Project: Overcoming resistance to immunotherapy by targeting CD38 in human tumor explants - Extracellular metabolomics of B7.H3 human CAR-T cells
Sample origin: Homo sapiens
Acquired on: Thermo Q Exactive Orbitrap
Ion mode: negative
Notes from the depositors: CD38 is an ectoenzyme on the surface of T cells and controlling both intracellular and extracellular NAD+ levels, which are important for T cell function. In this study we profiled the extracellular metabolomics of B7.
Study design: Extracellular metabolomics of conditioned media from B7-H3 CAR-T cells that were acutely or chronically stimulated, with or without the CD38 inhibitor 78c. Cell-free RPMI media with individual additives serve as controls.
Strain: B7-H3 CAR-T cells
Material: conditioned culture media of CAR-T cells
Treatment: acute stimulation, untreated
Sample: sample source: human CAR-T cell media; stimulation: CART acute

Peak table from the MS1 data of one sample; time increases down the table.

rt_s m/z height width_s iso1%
1068 81.015 5.3e5 15 -
1068 97.526 4.7e5 19 -
1069 749.764 2.2e6 22 -
1069 400.895 2.0e6 28 -
1069 855.729 1.9e6 13 -
1069 334.916 1.6e6 29 -
1069 643.797 1.4e6 14 -
1069 190.943 1.1e6 32 -
1069 822.754 1.0e6 9 -
1069 759.761 7.0e5 23 -
1069 113.024 6.6e5 22 -
1069 708.273 6.3e5 18 -
1069 100.989 6.2e5 15 -
1069 621.815 5.1e5 13 -
1069 83.725 4.8e5 26 -
1069 93.859 4.7e5 23 -
1069 228.956 4.0e5 17 -
1070 813.736 2.5e6 23 -
1070 134.973 2.3e6 21 -
1070 767.751 2.2e6 11 -
1070 228.943 2.1e6 32 -
1070 803.404 1.7e6 17 -
1070 697.107 1.6e6 10 -
1070 873.714 1.5e6 18 -
1070 838.729 1.5e6 21 -
1070 683.776 1.4e6 14 -
1070 768.084 1.4e6 17 -
1070 653.794 1.4e6 18 -
1070 270.942 1.3e6 31 -
1070 979.676 1.3e6 6 -
1070 315.401 1.2e6 17 52
1070 917.701 1.0e6 22 -
1070 124.971 9.8e5 28 -
1070 888.043 9.0e5 17 -
1070 966.681 9.0e5 8 -
1070 811.736 8.5e5 23 -
1070 102.990 8.4e5 37 -
1070 85.752 8.0e5 23 -
1070 85.751 7.0e5 23 -
1070 690.276 5.1e5 16 -
1070 687.281 4.5e5 5 -
1070 614.302 4.0e5 9 -
1071 966.013 2.1e6 10 -
1071 931.192 1.8e6 24 -
1071 732.427 1.7e6 16 -
1071 303.908 1.6e6 26 -
1071 162.953 1.6e6 17 -
1071 661.449 1.3e6 19 -
1071 334.912 1.3e6 11 -
1071 323.904 1.1e6 21 -
1071 972.686 9.4e5 21 -
1071 874.049 9.4e5 24 -
1071 468.854 8.2e5 31 -
1071 402.371 7.8e5 8 -
1071 816.080 6.4e5 10 -
1071 378.903 4.6e5 5 -
1071 97.524 4.2e5 21 -
1073 228.919 2.2e6 32 -
1073 294.886 1.3e6 24 -
1073 931.025 1.2e6 19 -
1073 237.932 1.1e6 7 -
1073 228.947 9.5e5 19 -
1073 367.858 7.8e5 18 -
1073 489.852 7.3e5 9 -
1074 277.924 2.2e6 30 -
1074 335.397 1.6e6 26 -
1074 343.896 1.2e6 26 -
1074 162.905 5.1e5 22 -
1074 266.928 3.0e5 21 -
1075 162.953 2.1e6 23 -
1075 171.960 1.4e6 19 -
1075 200.957 3.6e5 15 -
1076 162.965 1.6e6 36 -
1076 417.861 6.7e5 9 -
1076 125.024 5.3e5 17 -
1076 306.921 4.6e5 23 -
1076 228.838 3.8e5 10 -
1077 694.764 6.3e5 10 -
1077 91.022 5.8e5 83 -
1077 900.694 5.7e5 7 -
1077 914.025 5.1e5 5 -
1077 162.937 3.8e5 9 -
1077 163.017 3.6e5 13 -
1078 122.972 4.6e5 12 -
1078 372.892 3.9e5 12 -
1078 386.880 3.5e5 7 -
1079 799.728 1.9e6 9 42
1079 885.696 1.2e6 9 -
1079 808.061 9.1e5 6 -
1079 794.731 9.0e5 8 -
1079 737.417 7.6e5 8 -
1079 568.302 5.6e5 7 92
1079 186.972 5.2e5 7 -
1079 715.757 4.0e5 9 -
1079 991.660 3.9e5 7 -
1079 514.817 3.2e5 10 -
1081 138.941 3.0e6 5 -
1081 779.732 2.3e6 8 29
1081 832.713 1.9e6 8 -
1081 905.693 1.8e6 5 -
1081 852.714 1.5e6 11 -
1081 376.370 1.1e6 8 -
1081 958.677 1.0e6 14 -
1081 641.282 8.9e5 7 83
1081 674.269 8.9e5 6 102
1081 694.265 8.5e5 12 -
1081 938.677 8.4e5 8 -
1081 865.373 8.3e5 5 -
1081 747.246 7.4e5 8 64
1081 843.385 7.1e5 7 -
1081 830.052 6.5e5 7 -
1081 800.230 4.7e5 7 -
1081 821.722 4.3e5 6 -
1081 708.756 4.1e5 7 -
1082 946.667 3.0e6 9 -
1082 587.797 2.9e6 8 -
1082 461.836 2.4e6 9 11
1082 681.754 2.2e6 7 23
1082 668.763 1.6e6 10 -
1082 787.719 1.1e6 7 -
1082 534.813 8.5e5 7 -
1082 727.251 8.1e5 6 -
1082 893.684 7.6e5 5 -
1082 913.679 7.5e5 6 -
1082 924.683 7.5e5 8 -
1082 82.975 7.3e5 9 -
1082 860.699 6.6e5 6 -
1082 818.717 6.0e5 6 -
1082 554.812 4.9e5 5 -
1082 880.694 4.6e5 8 -
1082 496.826 4.4e5 8 -
1082 322.886 4.2e5 10 -
1082 609.793 3.3e5 7 -
1083 139.975 3.0e6 5 -
1083 648.767 1.8e6 7 -
1083 500.823 1.6e6 10 -
1083 409.356 1.5e6 9 -
1083 701.750 1.5e6 7 22
1083 302.890 1.3e6 9 -
1083 807.715 9.4e5 6 -
1083 662.775 8.4e5 9 -
1083 774.730 6.0e5 5 -
1083 670.762 5.9e5 8 -
1083 617.780 3.8e5 6 -
1083 606.787 3.2e5 8 -
1083 712.754 3.2e5 5 -
1084 595.784 1.9e6 6 26
1084 342.883 1.8e6 10 -
1084 962.640 1.8e6 7 -
1084 575.788 1.6e6 9 50
1084 356.374 1.2e6 10 -
1084 754.733 1.2e6 7 24
1084 684.739 1.1e6 8 -
1084 742.722 1.1e6 6 -
1084 795.706 8.0e5 5 -
1084 762.720 7.9e5 8 -
1084 542.801 7.3e5 5 -
1084 417.343 6.9e5 8 -
1084 815.702 5.2e5 9 -
1084 770.708 5.0e5 7 -
1084 678.750 4.2e5 5 -
1084 954.655 3.9e5 7 -
1084 310.892 3.4e5 13 -
1084 921.666 3.2e5 5 -
1084 896.667 2.9e5 6 -
1085 856.676 2.4e6 8 14
1085 750.712 2.3e6 8 -
1085 636.758 1.5e6 7 27
1085 709.737 1.3e6 6 28
1085 689.741 1.2e6 7 -
1085 656.754 1.1e6 7 38
1085 978.614 9.2e5 8 -
1085 611.759 8.3e5 7 43
1085 364.361 6.0e5 8 -
1085 717.724 5.4e5 10 54
1085 940.657 5.1e5 5 -
1085 790.704 4.5e5 8 -
1085 752.712 4.0e5 9 -
1085 244.917 3.5e5 10 -
1085 964.640 2.9e5 6 -
1086 288.895 2.2e6 14 -
1086 328.888 1.7e6 13 -
1086 469.823 1.5e6 8 -
1086 477.810 1.4e6 7 27
1086 516.797 1.4e6 9 -
1086 583.774 1.3e6 7 -
1086 603.771 1.1e6 8 30
1086 697.728 1.0e6 7 33
1086 664.741 9.0e5 6 35
1086 591.762 8.6e5 7 -
1086 725.711 5.9e5 7 -
1086 811.679 5.7e5 6 -
1086 232.924 5.6e5 26 -
1086 778.696 5.5e5 5 -
1086 218.926 5.1e5 12 -
1086 622.763 4.1e5 7 -
1086 550.787 4.0e5 6 -
1086 378.865 3.6e5 7 -
1086 518.795 3.2e5 8 -
1086 206.928 3.1e5 16 -
1086 831.676 3.0e5 5 -
1086 293.898 3.0e5 10 -
1088 222.923 1.7e6 14 -
1088 391.842 1.4e6 8 29
1088 872.649 1.3e6 8 -
1088 485.797 1.0e6 9 29
1088 700.713 7.3e5 8 -
1088 599.748 5.8e5 8 61
1088 619.746 5.6e5 7 57
1088 672.728 5.5e5 7 -
1088 705.716 5.1e5 7 -
1088 713.702 4.9e5 6 47
1088 394.860 4.8e5 12 -
1088 758.699 4.6e5 5 -
1088 372.878 4.0e5 8 -
1088 994.587 3.7e5 7 -
1088 425.330 3.5e5 7 -
1088 653.731 3.1e5 8 -
1088 312.893 3.0e5 7 -
1089 371.846 2.4e6 8 25
1089 594.746 1.9e6 10 -
1089 766.686 1.4e6 8 15
1089 140.939 1.1e6 17 -
1089 888.623 8.9e5 8 -
1089 399.829 4.6e5 10 -
1089 596.745 4.4e5 9 -
1089 702.712 4.1e5 8 -
1089 272.900 4.1e5 10 -
1089 387.820 3.2e5 13 -
1089 286.896 3.1e5 12 -
1090 156.952 2.6e6 21 -
1090 660.719 1.9e6 9 22
1090 304.869 1.5e6 15 -
1090 161.957 1.1e6 16 -
1090 493.784 1.1e6 7 -
1090 782.659 8.9e5 10 22
1090 904.597 6.8e5 9 -
1090 607.736 6.1e5 7 46
1090 410.833 5.0e5 10 -
1090 721.689 4.7e5 7 -
1090 716.687 4.4e5 7 -
1090 668.705 4.2e5 8 62
1090 654.711 3.5e5 10 -
1090 638.737 3.5e5 10 -
1090 680.716 3.4e5 7 -
1090 627.733 3.3e5 8 -
1090 534.769 3.0e5 10 -
1090 126.056 2.8e5 36 -
1091 570.728 1.8e6 13 -
1091 676.694 1.2e6 12 -
1091 532.771 1.1e6 12 -
1091 490.779 9.5e5 13 -
1091 610.722 8.9e5 12 -
1091 379.833 8.8e5 9 36
1091 300.872 7.5e5 15 -
1091 221.890 7.4e5 17 -
1091 344.862 7.0e5 13 -
1091 798.633 5.7e5 10 -
1091 501.771 5.1e5 9 -
1091 572.726 4.9e5 14 -
1091 238.897 4.7e5 17 -
1091 615.725 4.2e5 7 46
1091 678.693 3.6e5 10 -
1091 920.570 3.5e5 9 -
1091 388.852 3.5e5 14 -
1091 626.695 3.4e5 16 -
1092 504.755 1.9e6 13 -
1092 440.802 1.2e6 9 48
1092 196.906 5.7e5 16 -
1092 692.668 5.6e5 13 -
1092 282.887 4.7e5 15 -
1092 202.940 4.0e5 17 -
1092 588.700 3.2e5 14 -
1093 506.753 6.9e5 12 -
1093 670.685 3.0e5 12 -
1093 612.720 2.9e5 9 -
1094 586.702 9.1e5 14 -
1094 548.745 8.0e5 13 -
1094 141.973 7.4e5 22 -
1094 119.001 5.7e5 20 -
1094 426.807 5.6e5 13 -
1094 97.984 5.1e5 22 -
1094 360.836 3.9e5 14 -
1094 456.776 3.3e5 15 -
1094 82.975 3.2e5 6 -
1094 509.758 3.0e5 9 -
1094 306.867 2.9e5 10 -
1096 238.859 1.5e6 15 -
1096 400.790 7.8e5 14 -
1096 520.729 6.8e5 15 -
1096 814.606 3.4e5 14 -
1096 404.826 3.3e5 16 -
1096 416.763 3.0e5 12 -
1097 358.799 2.9e6 14 -
1097 398.792 2.9e6 15 -
1097 72.969 2.6e6 21 -
1097 480.737 1.2e6 14 -
1097 320.843 1.1e6 15 -
1097 292.827 1.1e6 14 -
1097 360.797 8.0e5 14 -
1097 564.720 4.8e5 14 -
1097 602.675 3.4e5 15 -
1097 420.799 3.3e5 14 -
1097 322.841 2.9e5 15 -
1098 154.915 1.7e6 19 -
1098 216.915 7.8e5 17 -
1098 336.817 5.1e5 14 -
1098 482.735 4.7e5 15 -
1098 442.781 4.3e5 16 -
1099 414.765 6.4e5 15 -
1099 374.773 3.5e5 13 -
1099 294.825 3.3e5 15 -
1111 95.980 7.9e5 85 -
1111 96.977 5.2e5 77 -
1111 85.029 3.6e5 64 -
1127 416.842 8.7e5 29 5
1127 94.993 8.3e5 43 -
1127 128.035 8.1e5 28 -
1127 456.834 3.2e5 23 -
1145 400.868 5.2e5 35 -
1146 154.947 1.1e6 28 -
1148 94.993 8.7e5 7 -
1160 683.270 5.9e5 34 30
1165 95.980 6.9e5 34 -
1167 94.993 1.1e6 18 -
1175 94.993 1.0e6 6 -
1190 94.993 1.1e6 16 -
